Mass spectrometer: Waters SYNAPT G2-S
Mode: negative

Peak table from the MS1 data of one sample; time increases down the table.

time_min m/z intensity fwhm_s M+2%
6.96 500.725 3.0e2 10 -
6.96 569.096 3.0e2 13 -
6.96 299.187 2.9e2 5 -
6.96 200.498 2.3e2 10 -
6.96 493.243 2.3e2 8 -
6.99 397.059 2.3e3 7 -
6.99 523.327 1.2e3 5 -
6.99 275.004 8.5e2 11 -
6.99 407.170 7.2e2 9 -
6.99 456.168 4.8e2 8 -
6.99 392.991 3.8e2 7 -
6.99 313.059 2.8e2 15 -
7.00 411.163 2.0e3 3 -
7.00 331.248 9.4e2 7 -
7.00 347.187 5.6e2 8 -
7.00 390.196 3.7e2 15 -
7.00 241.143 3.3e2 9 -
7.00 455.230 3.0e2 14 -
7.02 544.294 2.6e3 7 -
7.02 500.225 7.2e2 23 -
7.02 443.228 6.0e2 6 -
7.02 249.113 5.8e2 4 -
7.02 265.108 3.7e2 22 -
7.02 259.028 3.6e2 7 -
7.02 354.139 3.0e2 11 -
7.02 362.108 2.5e2 8 -
7.04 299.095 1.5e3 10 -
7.04 285.170 9.1e2 3 -
7.04 301.165 8.4e2 4 -
7.04 363.179 7.0e2 8 -
7.04 356.153 5.6e2 9 -
7.06 329.233 1.9e3 5 -
7.06 955.453 1.9e3 29 -
7.06 238.144 1.8e3 6 -
7.06 353.197 5.6e2 5 -
7.06 602.227 5.2e2 17 -
7.06 183.139 4.5e2 12 -
7.06 276.126 4.0e2 11 -
7.07 223.170 1.9e3 3 -
7.07 181.159 1.2e3 3 -
7.07 387.162 7.7e2 9 -
7.07 411.977 7.5e2 38 -
7.07 555.042 4.0e2 16 -
7.07 325.201 3.9e2 11 -
7.07 973.187 3.7e2 39 -
7.07 654.262 3.7e2 7 -
7.07 381.028 3.3e2 6 -
7.07 260.988 2.6e2 7 -
7.09 1003.511 3.0e3 3 -
7.09 549.234 2.1e3 4 -
7.09 157.086 1.8e3 13 -
7.09 232.975 1.0e3 46 -
7.09 279.123 9.8e2 14 -
7.09 130.965 5.1e2 8 -
7.09 393.154 3.5e2 6 -
7.09 388.177 2.6e2 10 -
7.11 262.108 1.1e3 3 -
7.11 309.205 6.4e2 9 -
7.11 425.175 4.1e2 10 -
7.11 317.069 3.3e2 13 -
7.11 325.163 3.3e2 10 -
7.11 300.127 2.9e2 8 -
7.11 365.034 2.9e2 8 -
7.11 287.045 2.5e2 8 -
7.11 509.237 2.4e2 22 -
7.12 359.185 3.5e3 7 -
7.12 347.164 6.3e2 8 -
7.12 241.017 6.0e2 9 -
7.12 389.164 3.7e2 8 -
7.12 215.002 2.4e2 10 -
7.14 270.170 3.4e3 10 -
7.14 268.154 1.8e3 5 -
7.14 250.144 1.7e3 12 -
7.14 927.496 7.4e2 4 -
7.14 957.458 3.6e2 21 -
7.14 956.480 3.5e2 13 -
7.14 395.007 2.5e2 24 -
7.14 191.074 2.3e2 18 -
7.14 296.616 2.2e2 16 -
7.17 376.996 2.1e3 9 -
7.17 226.145 1.0e3 5 -
7.17 308.126 7.9e2 4 -
7.17 1041.476 6.7e2 6 -
7.17 330.235 4.1e2 4 -
7.17 366.202 2.3e2 11 -
7.19 225.149 3.3e3 5 -
7.19 307.191 8.5e2 3 -
7.19 264.124 8.0e2 8 -
7.19 351.054 7.3e2 7 -
7.19 411.202 6.2e2 6 -
7.19 297.040 6.0e2 10 -
7.19 619.314 3.7e2 10 -
7.19 337.164 3.0e2 31 -
7.19 239.166 2.8e2 7 -
7.19 327.217 2.5e2 7 -
7.20 233.094 2.9e3 10 -
7.20 427.069 2.8e3 7 11
7.20 238.144 2.1e3 4 -
7.20 295.154 1.4e3 8 -
7.20 410.200 1.0e3 6 -
7.20 425.181 8.3e2 6 -
7.20 395.137 5.2e2 8 -
7.20 361.139 4.6e2 15 -
7.20 291.036 3.7e2 9 -
7.20 147.044 3.4e2 23 -
7.20 559.114 3.0e2 10 -
7.22 333.191 2.1e3 4 -
7.22 361.002 1.2e3 6 -
7.22 164.071 8.4e2 15 -
7.22 461.256 6.2e2 3 -
7.22 263.128 5.1e2 13 -
7.22 391.150 4.9e2 19 -
7.22 280.973 2.5e2 21 -
7.22 309.174 2.5e2 8 -
7.22 195.044 2.3e2 14 -
7.22 602.220 2.3e2 10 -
7.24 349.038 1.1e3 7 -
7.24 377.233 8.6e2 4 -
7.24 174.955 8.2e2 42 -
7.24 342.137 6.8e2 16 -
7.24 289.020 5.3e2 10 -
7.24 359.167 3.7e2 4 -
7.24 439.160 3.7e2 6 -
7.24 296.187 3.0e2 13 -
7.24 239.034 3.0e2 8 -
7.24 370.162 2.5e2 5 -
7.24 555.099 2.5e2 5 -
7.24 267.090 2.3e2 10 -
7.26 275.004 2.8e3 11 -
7.26 228.160 1.3e3 4 -
7.26 319.121 1.0e3 19 -
7.26 281.045 3.3e2 7 -
7.26 313.074 2.5e2 8 -
7.26 209.154 2.3e2 14 -
7.26 542.031 2.2e2 13 -
7.26 379.048 2.2e2 6 -
7.27 195.138 2.6e3 5 -
7.27 268.037 9.9e2 10 -
7.27 240.160 9.5e2 6 -
7.27 231.032 5.6e2 10 -
7.27 527.031 4.1e2 11 -
7.27 207.994 3.6e2 5 -
7.27 500.728 3.5e2 23 -
7.27 228.009 2.3e2 9 -
7.29 223.170 8.0e2 4 -
7.29 369.191 5.9e2 9 -
7.29 277.021 4.6e2 9 -
7.29 314.107 3.9e2 12 -
7.29 258.038 2.6e2 35 -
7.31 226.144 3.0e3 7 -
7.31 252.160 1.5e3 7 -
7.31 290.142 1.2e3 9 -
7.31 677.353 1.1e3 5 -
7.31 328.121 1.1e3 10 -
7.31 582.270 9.7e2 9 -
7.31 113.024 5.6e2 8 -
7.31 237.148 5.4e2 6 -
7.31 323.153 3.7e2 14 -
7.31 575.084 3.3e2 24 -
7.31 348.184 3.3e2 12 -
7.31 322.046 2.9e2 20 -
7.31 598.244 2.5e2 6 -
7.32 553.101 1.8e3 30 -
7.32 311.185 1.5e3 8 -
7.32 529.063 5.0e2 11 -
7.32 279.160 4.9e2 10 -
7.32 356.153 4.8e2 5 -
7.32 384.157 4.6e2 7 -
7.32 499.219 4.0e2 14 -
7.32 517.283 3.5e2 7 -
7.32 484.272 3.3e2 7 -
7.32 515.065 2.9e2 6 -
7.32 173.998 2.7e2 8 -
7.35 267.066 2.3e3 7 -
7.35 675.338 7.5e2 6 -
7.35 514.073 7.3e2 40 -
7.35 252.041 7.1e2 8 -
7.35 365.195 5.7e2 9 -
7.35 259.009 3.4e2 8 -
7.35 325.200 3.4e2 7 -
7.35 602.190 2.7e2 19 -
7.35 321.131 2.5e2 8 -
7.35 809.396 2.5e2 7 -
7.37 253.144 1.6e3 14 -
7.37 175.039 2.9e2 7 -
7.37 273.076 2.8e2 9 -
7.37 341.155 2.2e2 10 -
7.39 496.273 3.5e3 7 8
7.39 183.138 1.4e3 6 -
7.39 264.124 1.2e3 4 -
7.39 377.032 1.0e3 7 -
7.39 254.996 8.4e2 7 -
7.39 393.029 6.4e2 9 -
7.39 527.036 4.4e2 8 -
7.39 265.145 4.0e2 21 -
7.39 555.045 3.8e2 59 -
7.39 287.999 3.8e2 9 -
7.39 322.115 3.2e2 9 -
7.39 350.009 2.6e2 17 -
7.39 367.011 2.3e2 14 -
